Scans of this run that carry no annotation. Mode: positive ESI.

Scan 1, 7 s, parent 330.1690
91.054 67
149.020 100
205.083 39
239.066 7
313.139 91
330.165 8

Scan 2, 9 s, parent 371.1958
59.062 76
111.042 3
129.055 10
166.951 5
266.973 3
268.979 12
371.199 100

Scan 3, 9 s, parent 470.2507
88.113 9
113.059 28
247.130 24
285.181 5
364.863 2
365.962 4
369.228 2
453.226 23
453.334 7
470.253 100

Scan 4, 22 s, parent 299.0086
135.002 100
186.996 4
217.005 7
299.009 54

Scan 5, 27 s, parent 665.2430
315.096 4
315.136 21
333.104 6
409.163 57
443.149 11
529.212 14
587.223 12
647.234 21
648.244 6
665.244 100

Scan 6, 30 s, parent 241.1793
98.975 61
140.001 27
159.031 8
163.074 9
180.979 14
181.085 100
200.061 6
223.095 38
223.127 6
223.166 18

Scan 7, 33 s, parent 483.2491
69.046 27
119.085 11
135.079 2
281.136 3
415.212 31
423.231 2
483.249 100

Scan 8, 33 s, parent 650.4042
119.086 4
219.173 60
415.212 20
432.240 3
650.407 100

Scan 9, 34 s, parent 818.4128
119.085 10
281.137 6
387.180 27
404.207 19
415.212 100
432.238 54
818.413 30

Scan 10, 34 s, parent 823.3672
409.163 23
437.194 100
823.370 33

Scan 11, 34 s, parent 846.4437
119.085 14
135.080 7
281.138 15
295.118 5
397.201 6
415.210 100
432.237 56
846.441 19

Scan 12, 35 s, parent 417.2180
119.086 65
120.089 46
121.092 12
135.080 5
136.084 4
417.219 100

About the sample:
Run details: run type: pooled QC; method: QTOF positive mode
Project: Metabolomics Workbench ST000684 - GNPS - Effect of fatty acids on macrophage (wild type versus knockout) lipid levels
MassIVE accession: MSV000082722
